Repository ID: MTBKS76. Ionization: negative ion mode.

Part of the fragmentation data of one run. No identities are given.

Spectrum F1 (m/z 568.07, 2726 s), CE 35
m/z,intensidade
206.93,192
218.90,35
304.08,149
322.95,28
347.84,999
348.84,43
390.55,21
484.85,20
498.95,21
499.80,37
500.84,42
520.99,36
521.82,59
522.83,23

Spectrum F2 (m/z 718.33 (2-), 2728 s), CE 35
m/z,intensidade
578.03,44
649.08,62
650.23,35
651.25,43
672.16,206
673.02,248
674.28,33
695.37,999
1345.36,219
1346.53,130

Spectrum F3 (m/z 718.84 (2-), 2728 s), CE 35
m/z,intensidade
578.15,40
649.22,37
650.48,25
651.41,38
652.06,31
672.20,188
673.16,269
674.19,65
675.16,27
695.28,999
696.23,182
1345.38,251
1346.48,111
1347.29,65

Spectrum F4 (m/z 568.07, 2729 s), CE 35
m/z,intensidade
207.00,132
218.90,23
304.09,220
322.88,31
347.88,999
348.66,26
415.45,24
431.54,33
432.68,42
499.70,43
500.80,111
508.28,23
509.25,23
516.28,29
521.66,130
522.63,44
548.60,29

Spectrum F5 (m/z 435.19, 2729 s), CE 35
m/z,intensidade
150.82,29
153.21,30
155.23,53
157.04,39
174.97,181
193.10,150
231.02,159
249.04,612
271.07,46
286.39,33
314.94,33
333.13,999
334.07,109
347.79,114
349.64,81
350.86,235
363.81,26
365.87,151
366.70,658
367.84,119
370.71,46
375.19,87
387.98,385
388.85,150
389.73,36
393.67,70
409.19,85
417.25,253

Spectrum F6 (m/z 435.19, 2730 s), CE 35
m/z,intensidade
156.98,42
174.85,148
190.99,58
207.06,55
231.04,63
249.07,434
250.16,63
293.02,40
304.13,59
305.13,104
306.16,48
315.24,116
333.10,999
334.03,243
350.95,455
364.95,55
365.77,270
366.75,484
367.77,123
375.00,85
376.95,73
387.82,219
391.67,80
407.80,46
415.99,93
416.60,121
417.20,300
418.20,112

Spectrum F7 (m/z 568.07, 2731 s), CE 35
m/z,intensidade
206.97,301
218.90,46
304.08,176
325.10,32
347.23,84
347.93,999
431.94,21
432.81,23
498.46,39
499.80,42
500.79,54
508.69,41
521.70,46
522.84,24
523.64,33
548.99,26

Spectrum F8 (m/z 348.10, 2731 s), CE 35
m/z,intensidade
206.99,999
208.07,121
290.84,270
291.75,25
292.82,48
303.99,938
305.02,204

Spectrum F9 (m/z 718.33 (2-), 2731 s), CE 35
m/z,intensidade
304.27,27
577.96,112
649.18,106
650.32,38
651.56,38
659.82,20
670.59,60
672.26,280
673.26,727
674.21,269
675.13,40
695.30,999
696.23,108
700.74,59
701.47,21
1345.50,250
1346.49,91

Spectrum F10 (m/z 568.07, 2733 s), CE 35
m/z,intensidade
207.03,197
218.97,34
304.17,141
347.80,999
348.95,33
499.03,28
500.11,44
501.00,96
520.72,38
521.76,62

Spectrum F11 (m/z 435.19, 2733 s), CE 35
m/z,intensidade
153.17,59
175.07,178
193.26,40
230.85,124
249.10,334
286.39,43
305.10,64
311.45,35
323.01,32
333.12,999
334.03,82
347.86,38
349.82,54
351.15,320
365.87,378
366.78,626
367.54,85
368.59,93
375.13,49
377.85,38
378.98,61
388.04,502
389.06,117
399.25,33
401.02,39
416.02,73
417.07,565
418.03,47

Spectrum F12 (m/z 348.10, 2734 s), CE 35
m/z,intensidade
206.92,999
207.94,118
290.84,289
291.94,26
292.94,32
304.04,939
305.00,197
306.10,28

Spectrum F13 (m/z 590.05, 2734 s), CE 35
m/z,intensidade
207.13,813
304.04,678
305.09,148
348.95,54
381.17,64
383.39,94
448.98,999
449.90,270
452.76,105
462.93,60
466.98,52
480.96,67
496.99,65
499.06,53
503.26,49
514.41,60
520.91,134
522.74,732
531.55,163
532.18,396
532.98,238
541.99,95
543.13,160
544.09,160
545.03,48
546.05,132
570.43,114
590.15,71

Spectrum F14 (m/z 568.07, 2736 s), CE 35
m/z,intensidade
206.95,194
207.93,23
218.98,38
304.02,213
347.79,999
432.89,22
500.73,28
509.18,45
510.80,23
521.77,78
522.54,24
524.76,25
548.20,24

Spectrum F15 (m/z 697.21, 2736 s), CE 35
m/z,intensidade
207.04,274
304.15,147
347.77,916
460.34,101
476.92,119
494.22,146
495.00,115
537.95,361
541.18,337
575.17,96
581.89,313
593.15,999
594.25,157
599.35,860
600.26,143
601.28,229
602.19,99
618.93,498
620.09,284
628.47,140
638.73,432
640.83,394
649.30,160
650.19,159
651.88,287
653.04,682
654.04,161
676.77,159

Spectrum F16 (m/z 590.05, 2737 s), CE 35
m/z,intensidade
207.01,649
208.16,135
304.12,908
305.15,83
347.94,43
383.27,54
417.02,54
429.05,67
448.97,999
450.04,69
452.45,130
480.97,70
496.43,64
497.04,36
520.21,92
521.14,44
521.82,56
522.73,498
531.34,89
531.97,499
532.79,135
541.89,76
542.83,160
543.91,81
544.91,102
545.94,122
562.70,54
572.87,114

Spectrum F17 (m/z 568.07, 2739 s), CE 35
m/z,intensidade
207.01,168
218.88,51
304.09,165
347.84,999
348.79,48
432.75,36
467.14,32
498.28,43
500.58,67
508.25,29
510.74,22
521.34,61
549.10,21

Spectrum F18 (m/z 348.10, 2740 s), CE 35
m/z,intensidade
207.02,992
208.02,120
290.91,244
292.00,29
304.07,999
305.06,166

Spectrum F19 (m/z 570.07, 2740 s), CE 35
m/z,intensidade
206.99,301
208.02,31
218.92,24
304.18,145
305.33,35
347.87,999
348.91,318
350.01,60
416.64,30
432.83,24
484.91,42
500.64,39
501.74,71
502.63,98
503.41,37
511.05,30
512.79,29
521.86,38
522.84,34
523.70,100
524.70,40
527.66,21
550.92,44

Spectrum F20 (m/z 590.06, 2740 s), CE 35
m/z,intensidade
206.95,733
303.33,50
304.19,978
305.00,105
322.53,45
329.07,39
347.87,109
383.14,89
386.67,48
448.93,981
449.99,224
452.70,130
481.15,65
496.56,49
519.94,85
522.33,559
522.94,415
527.84,66
530.56,59
531.96,999
532.85,97
541.67,235
542.81,163
544.22,320
545.18,105
546.63,110
565.24,46
571.60,75

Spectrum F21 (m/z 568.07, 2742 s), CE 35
m/z,intensidade
207.08,182
219.11,28
304.12,131
347.86,999
348.90,42
467.16,59
498.78,36
500.85,54
520.87,27
521.89,42

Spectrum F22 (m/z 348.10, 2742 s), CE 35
m/z,intensidade
206.95,999
207.95,157
290.85,312
291.88,24
292.90,39
304.03,902
305.03,189

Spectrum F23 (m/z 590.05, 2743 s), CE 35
m/z,intensidade
207.09,959
208.12,69
218.86,78
242.72,48
278.69,80
304.12,696
305.06,61
393.57,40
416.17,40
448.89,908
449.91,113
452.84,54
454.89,57
461.15,49
462.79,143
507.01,172
519.92,91
521.02,72
522.00,180
522.88,999
531.95,770
532.84,141
541.82,107
542.66,118
543.80,175
544.74,115
545.54,96
546.74,89

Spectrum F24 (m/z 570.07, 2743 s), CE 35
m/z,intensidade
206.95,174
220.98,30
303.96,273
305.08,67
347.80,999
348.77,300
349.76,115
408.91,32
415.97,30
416.86,25
432.67,26
467.27,51
468.10,31
484.68,38
500.78,64
501.96,73
502.77,103
511.03,41
512.87,26
521.88,21
523.10,36
523.88,149
524.78,44
527.06,24
550.57,31
551.57,22

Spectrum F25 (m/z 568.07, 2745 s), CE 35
m/z,intensidade
207.02,182
218.91,30
304.08,169
324.78,34
347.79,999
349.12,28
415.66,21
467.07,91
484.00,44
498.40,41
500.98,28
506.06,30
507.56,28
510.74,22
521.54,83
522.38,36
525.22,32
547.99,27

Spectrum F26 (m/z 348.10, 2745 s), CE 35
m/z,intensidade
206.98,932
208.12,130
290.89,289
291.89,22
303.99,999
304.98,175

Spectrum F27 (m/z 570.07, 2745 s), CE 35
m/z,intensidade
207.05,233
207.96,45
218.85,29
304.11,168
305.09,52
347.88,999
348.87,397
349.85,63
433.95,21
460.97,22
467.00,118
469.22,49
484.69,23
488.15,24
500.51,71
502.80,69
510.91,25
523.88,103
524.92,48
525.79,21
539.01,23

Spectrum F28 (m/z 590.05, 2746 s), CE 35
m/z,intensidade
206.98,456
208.11,99
218.97,40
272.84,49
304.11,544
305.14,84
349.16,55
448.91,999
449.99,126
460.29,86
496.83,109
497.78,45
505.02,50
506.16,37
509.14,43
519.98,109
520.88,147
522.72,667
524.79,44
531.96,508
533.03,308
542.07,84
545.15,72
545.87,70
551.70,50
571.74,49
572.61,65
573.81,56

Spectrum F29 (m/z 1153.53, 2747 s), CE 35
m/z,intensidade
1107.18,999

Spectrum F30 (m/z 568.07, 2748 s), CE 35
m/z,intensidade
207.01,177
304.03,177
347.79,999
348.94,81
467.09,76
498.66,28
500.94,56
506.29,21
521.85,58
522.92,36
550.74,26

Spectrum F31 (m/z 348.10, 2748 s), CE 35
m/z,intensidade
207.00,945
208.11,114
290.84,276
292.90,32
303.96,999
305.03,191
306.02,25

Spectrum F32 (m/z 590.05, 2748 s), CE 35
m/z,intensidade
206.97,621
208.06,152
218.92,51
304.02,816
305.02,53
317.32,48
329.16,45
363.29,94
370.39,75
448.91,999
450.00,130
463.08,55
480.99,119
496.86,152
504.63,64
520.16,125
521.22,46
522.20,75
522.91,739
527.85,45
531.18,242
531.94,582
532.83,127
541.93,83
542.80,238
543.80,181
544.84,140
571.15,38

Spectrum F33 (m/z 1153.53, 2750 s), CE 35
m/z,intensidade
1107.21,999

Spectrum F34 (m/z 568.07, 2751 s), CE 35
m/z,intensidade
207.04,157
219.02,69
304.06,218
324.89,42
347.85,999
348.96,31
407.33,36
467.24,106
483.99,20
500.43,33
504.83,30
508.92,43
510.94,21
520.84,30
521.80,82
522.88,27
524.05,23

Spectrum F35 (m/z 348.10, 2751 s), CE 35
m/z,intensidade
206.94,999
207.95,127
290.97,224
291.91,21
292.90,24
304.06,936
305.16,179

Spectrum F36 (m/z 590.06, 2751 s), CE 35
m/z,intensidade
207.03,545
208.05,54
268.75,54
287.13,61
304.10,724
305.19,82
349.20,68
415.95,50
433.10,40
448.88,999
449.94,213
462.68,68
477.88,55
480.74,74
512.97,62
520.31,87
521.96,67
522.81,668
528.80,89
531.74,850
532.91,148
542.50,206
543.60,140
544.94,190
562.45,52
571.28,60
572.23,38
587.86,84

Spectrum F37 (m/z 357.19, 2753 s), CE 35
m/z,intensidade
220.88,23
287.88,142
288.84,999
289.94,84
297.94,21
299.08,65
312.10,27
312.93,49

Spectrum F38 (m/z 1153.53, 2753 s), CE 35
m/z,intensidade
1106.74,205
1107.35,999

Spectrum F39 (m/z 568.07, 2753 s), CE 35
m/z,intensidade
207.06,249
218.96,55
304.18,143
322.89,49
347.92,999
348.85,25
467.23,173
484.75,36
500.18,36
500.79,51
506.22,52
521.53,44

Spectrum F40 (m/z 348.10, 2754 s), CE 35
m/z,intensidade
206.94,999
207.94,125
290.86,263
292.94,47
304.02,925
304.99,195
306.08,21

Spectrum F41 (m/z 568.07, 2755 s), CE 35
m/z,intensidade
206.99,149
218.89,37
304.09,121
322.79,31
347.88,999
348.99,49
467.12,116
498.63,34
500.32,48
520.43,24
521.58,39
522.98,56
525.21,29

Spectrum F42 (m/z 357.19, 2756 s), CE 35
m/z,intensidade
286.99,62
287.92,122
288.92,999
290.00,81
298.90,75
312.20,56
312.92,45
341.04,35

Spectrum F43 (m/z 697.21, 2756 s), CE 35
m/z,intensidade
206.97,166
304.19,151
347.41,146
348.02,726
348.88,126
463.91,90
494.12,224
495.17,95
515.49,82
537.94,220
538.74,219
541.14,97
593.00,999
594.10,154
599.39,834
600.40,287
601.32,412
619.01,642
620.13,183
627.85,166
629.72,197
638.89,113
640.66,187
651.96,138
652.97,848
653.93,216
663.04,97
697.52,98

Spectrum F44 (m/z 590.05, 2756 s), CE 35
m/z,intensidade
206.92,502
208.12,85
219.12,52
304.03,600
305.13,153
347.91,51
354.06,47
383.25,104
448.86,918
449.97,275
454.74,62
462.71,85
481.11,61
492.83,61
496.54,94
519.70,45
521.14,137
522.67,999
531.75,796
532.78,108
541.80,72
542.80,160
543.96,273
545.21,105
546.16,56
547.16,87
567.15,70
570.97,158

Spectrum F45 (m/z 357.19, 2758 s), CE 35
m/z,intensidade
287.32,35
288.77,999
289.94,82
298.85,92
300.92,33
312.19,68
312.81,61
340.99,30

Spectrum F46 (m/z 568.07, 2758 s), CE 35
m/z,intensidade
207.06,150
218.94,20
303.99,127
347.88,999
348.98,37
432.19,28
467.20,69
498.92,55
500.76,52
510.81,30
520.82,35
521.88,54
522.64,38
523.67,29
525.11,63
534.06,30
550.16,27

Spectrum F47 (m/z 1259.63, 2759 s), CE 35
m/z,intensidade
524.86,554
773.67,218
873.10,204
876.18,352
882.61,178
1033.24,515
1034.32,458
1035.55,265
1037.66,555
1039.19,322
1078.47,286
1094.55,222
1095.41,242
1164.67,193
1172.64,364
1176.40,371
1192.17,379
1198.55,192
1211.68,251
1212.64,999
1214.47,230
1218.34,529
1221.47,393
1222.14,439
1230.53,180
1237.57,378
1239.44,183
1241.83,913

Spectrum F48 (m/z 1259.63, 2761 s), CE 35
m/z,intensidade
703.13,184
911.94,250
934.33,86
948.26,118
951.17,268
976.11,291
1033.96,275
1035.17,289
1066.03,276
1106.90,240
1121.38,131
1136.20,659
1139.48,464
1164.70,281
1165.77,153
1168.43,122
1169.80,242
1191.07,282
1211.37,858
1213.20,843
1219.66,173
1238.03,441
1238.98,999
1241.70,385

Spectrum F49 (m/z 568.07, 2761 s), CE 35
m/z,intensidade
207.07,171
218.84,34
304.11,128
322.72,22
347.21,55
347.90,999
500.55,44
501.18,20
508.96,22
510.72,28
520.83,36
521.79,83
524.38,50
525.13,60
533.94,42

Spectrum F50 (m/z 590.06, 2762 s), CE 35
m/z,intensidade
207.04,633
208.10,77
276.85,41
304.14,846
348.86,52
383.34,42
448.92,999
450.01,200
452.83,38
462.78,50
497.06,71
501.10,60
506.70,50
520.68,49
522.18,185
522.86,959
529.96,42
532.04,555
533.03,115
541.93,145
544.81,111
546.05,90
546.95,79
556.29,47
566.49,52
567.58,48
568.99,39
572.32,87

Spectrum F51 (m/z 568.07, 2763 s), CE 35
m/z,intensidade
206.95,152
208.10,22
304.11,83
307.97,21
347.82,999
348.94,70
484.61,22
498.53,61
500.85,76
508.89,36
510.72,22
521.12,43
521.81,54
522.95,42
525.25,151
535.07,28
535.80,43
549.19,35
